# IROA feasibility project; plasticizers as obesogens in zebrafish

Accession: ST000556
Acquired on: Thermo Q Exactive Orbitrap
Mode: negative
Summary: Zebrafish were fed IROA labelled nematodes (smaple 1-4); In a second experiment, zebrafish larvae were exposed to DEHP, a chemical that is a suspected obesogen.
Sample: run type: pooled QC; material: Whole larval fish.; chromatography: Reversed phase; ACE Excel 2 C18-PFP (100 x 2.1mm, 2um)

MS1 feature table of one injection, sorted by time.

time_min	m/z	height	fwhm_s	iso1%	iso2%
8.93	387.184	9.0e4	2	22	-
8.93	317.161	6.7e4	3	17	-
8.93	217.144	7.6e4	2	10	-
8.93	361.224	6.6e4	3	20	-
8.94	153.092	3.4e5	3	10	-
8.94	615.105	8.7e4	2	28	11
8.94	283.028	1.5e5	2	-	-
8.95	171.103	2.8e5	2	10	-
8.95	233.043	2.5e5	2	11	-
8.95	211.061	2.3e5	2	12	-
8.95	287.611	1.6e5	2	33	-
8.95	262.034	1.0e5	2	15	-
8.95	150.056	7.0e4	2	-	-
8.95	216.027	6.8e4	2	-	-
8.96	233.057	7.2e4	2	23	-
8.96	89.024	1.3e5	5	-	-
8.96	257.012	2.1e5	2	14	-
8.96	201.023	7.4e4	3	11	-
8.96	104.954	6.6e4	24	-	-
8.97	199.097	1.9e5	5	11	-
8.97	180.973	1.7e5	24	-	-
8.97	141.092	9.8e4	2	8	-
8.97	371.105	9.4e4	2	23	-
8.97	207.064	1.5e5	2	10	-
8.98	189.114	1.8e5	2	11	-
8.98	151.040	6.6e4	6	-	-
8.99	159.102	1.1e5	2	9	-
8.99	348.203	6.5e4	2	17	-
8.99	248.960	1.0e5	24	6	-
8.99	629.115	6.6e4	2	34	13
9.00	102.956	1.8e5	26	-	-
9.00	229.107	2.1e5	2	12	2
9.00	231.124	8.4e4	3	12	-
9.01	259.064	1.4e5	2	24	-
9.01	226.066	2.8e5	2	28	-
9.01	200.129	7.2e4	2	13	-
9.02	361.224	2.2e5	4	21	-
9.02	325.143	2.0e5	2	15	32
9.02	419.123	1.4e5	2	18	-
9.02	425.140	1.2e5	2	20	-
9.02	347.123	1.2e5	2	15	34
9.02	171.067	1.4e5	2	8	-
9.03	269.139	1.5e5	2	22	-
9.03	273.134	9.4e4	2	17	-
9.03	141.092	1.9e5	2	8	-
9.03	207.064	1.5e5	2	7	-
9.03	405.177	1.1e5	2	19	-
9.03	211.006	6.6e4	2	-	-
9.04	264.124	1.5e5	2	11	-
9.04	241.107	6.5e4	3	11	-
9.05	203.129	7.2e4	2	10	-
9.05	195.066	8.7e4	3	12	-
9.06	232.994	5.4e5	2	9	9
9.06	317.115	2.9e5	4	19	-
9.06	159.102	2.4e5	3	9	-
9.06	239.090	1.3e5	2	10	-
9.06	157.087	1.3e5	4	11	-
9.07	279.033	1.1e5	2	15	-
9.07	283.028	8.9e4	2	14	-
9.08	289.041	8.4e4	2	27	-
9.08	258.054	3.2e5	2	30	-
9.09	449.132	1.1e5	2	24	12
9.09	294.005	9.5e4	2	12	-
9.09	243.124	7.3e4	2	15	-
9.09	288.619	1.1e5	2	34	-
9.10	273.122	9.8e4	2	20	-
9.10	269.152	2.8e5	3	14	5
9.11	287.151	1.2e5	2	19	-
9.11	485.165	1.0e5	2	25	-
9.11	299.112	4.8e5	2	13	2
9.11	119.050	2.1e5	2	7	-
9.11	361.081	8.2e4	2	19	-
9.11	111.081	7.1e4	2	-	-
9.12	229.107	4.4e5	2	11	-
9.12	266.995	1.6e5	2	12	3
9.12	541.265	6.5e4	2	27	-
9.13	289.166	4.5e5	2	16	2
9.13	245.103	1.2e5	2	12	-
9.13	329.054	1.5e5	2	13	-
9.13	335.072	7.6e4	2	19	-
9.14	345.154	1.8e5	2	17	-
9.14	383.152	1.5e5	2	21	7
9.15	411.130	2.3e5	4	21	-
9.16	231.077	1.5e5	2	13	-
9.16	242.114	9.5e4	2	-	-
9.16	113.989	9.1e4	46	-	-
9.17	211.018	2.7e5	2	7	7
9.17	203.129	1.6e5	2	12	-
9.17	259.029	1.5e5	2	12	-
9.18	164.035	2.6e5	2	8	-
9.18	225.572	1.5e5	4	-	-
9.18	273.044	8.8e4	2	-	-
9.18	429.068	7.6e4	2	-	-
9.18	389.092	2.3e5	2	20	-
9.18	541.266	1.7e5	2	38	-
9.18	201.023	7.5e4	2	-	-
9.18	239.075	5.4e5	2	31	-
9.18	387.185	4.5e5	2	26	-
9.18	363.015	8.1e4	1	-	-
9.18	226.067	6.7e4	3	-	-
9.19	289.083	5.2e5	2	12	32
9.19	231.490	2.8e5	2	-	-
9.19	553.225	1.6e5	2	28	-
9.19	547.208	1.5e5	2	25	-
9.19	248.111	1.2e5	2	-	-
9.19	145.051	6.9e4	2	-	-
9.19	361.082	4.6e5	2	15	-
9.19	367.097	3.2e5	2	17	-
9.19	71.049	2.4e5	2	-	-
9.19	127.040	1.5e5	2	-	-
9.19	81.034	1.1e5	2	-	-
9.19	329.099	1.1e5	2	-	-
9.19	272.071	1.1e5	3	45	-
9.19	365.133	1.0e5	1	30	-
9.19	277.129	8.4e4	2	-	-
9.19	189.113	2.2e5	3	14	-
9.19	316.100	1.1e5	2	-	-
9.19	335.649	8.3e4	1	-	-
9.20	275.129	8.3e4	2	-	-
9.20	245.092	5.2e5	2	13	-
9.20	245.139	3.1e5	2	16	-
9.20	153.092	2.9e5	2	-	-
9.20	463.191	1.3e5	1	-	-
9.20	112.040	9.3e4	2	-	-
9.20	441.209	4.4e5	1	-	-
9.20	256.129	2.8e5	2	-	-
9.20	277.066	1.6e5	1	-	-
9.20	457.174	1.6e5	1	-	-
9.20	162.838	6.8e4	1	-	-
9.20	185.118	6.7e4	1	-	-
9.21	271.050	5.0e5	1	-	-
9.21	211.098	2.3e5	2	-	-
9.21	160.842	9.7e4	2	-	-
9.21	247.053	1.2e5	1	-	-
9.21	87.008	1.1e5	37	-	-
9.21	307.056	7.8e4	1	-	-
9.21	245.056	2.4e5	1	-	-
9.21	239.086	1.8e5	1	-	-
9.22	173.118	5.6e5	2	-	-
9.22	349.201	1.7e5	1	-	-
9.22	667.197	8.1e4	1	-	-
9.22	435.132	4.9e5	3	-	-
9.22	143.108	1.6e5	2	-	-
9.22	186.836	3.7e5	1	-	-
9.22	243.123	2.2e5	2	-	-
9.22	71.012	6.5e4	1	-	-
9.23	188.033	2.7e5	1	-	-
9.24	165.019	1.3e5	3	-	-
9.24	169.087	3.1e5	2	-	-
9.24	441.147	3.1e5	4	-	-
9.24	436.135	2.0e5	3	-	-
9.24	429.121	1.9e5	2	-	-
9.24	71.012	9.8e4	1	-	-
9.24	392.172	5.7e5	2	23	-
9.24	303.109	2.8e5	2	-	-
9.24	293.013	2.1e5	1	-	-
9.24	188.087	4.2e5	1	-	-
9.24	188.370	1.9e5	1	-	-
9.25	415.156	2.1e5	2	-	-
9.25	83.024	2.5e5	27	-	-
9.25	245.056	2.4e5	1	-	-
9.25	275.104	2.0e5	1	-	-
9.25	287.610	2.1e5	2	32	-
9.26	232.102	9.4e4	2	-	-
9.26	350.151	7.6e4	2	-	-
9.26	247.053	7.4e4	1	-	-
9.26	242.997	3.8e5	2	8	-
9.26	339.036	1.0e5	1	22	-
9.26	92.007	1.0e5	18	-	-
9.26	240.084	7.2e4	2	-	-
9.27	277.066	3.0e5	2	-	-
9.27	159.103	7.2e4	2	-	-
9.27	211.098	5.3e5	2	13	-
9.27	87.008	7.4e4	20	-	-
9.27	413.164	6.9e4	1	-	-
9.28	88.988	2.6e5	12	3	-
9.28	241.106	1.4e5	2	12	-
9.28	303.076	7.1e4	1	-	-
9.28	145.087	3.5e5	4	8	-
9.28	89.024	1.3e5	39	-	-
9.28	287.151	1.3e5	2	16	-
9.29	295.064	1.2e5	2	16	-
9.29	171.103	5.3e5	2	11	-
9.29	245.012	5.0e5	2	10	4
9.29	301.060	6.5e4	2	16	-
9.30	514.286	8.4e4	2	32	-
9.30	431.229	6.8e4	2	27	-
9.31	233.043	1.4e5	2	14	-
9.31	121.066	9.1e4	2	-	-
9.31	280.976	7.1e4	2	15	-
9.31	227.002	1.2e5	3	11	-
9.32	445.209	7.6e4	2	26	-
9.32	229.017	1.3e5	2	10	5
9.33	259.119	1.8e5	3	15	-
9.33	288.620	1.3e5	2	28	-
9.33	287.611	9.1e4	2	35	-
9.34	206.033	6.5e4	2	21	-
9.34	200.129	6.9e4	2	14	-
9.35	327.143	9.0e4	2	15	-
9.35	229.107	1.5e5	2	9	-
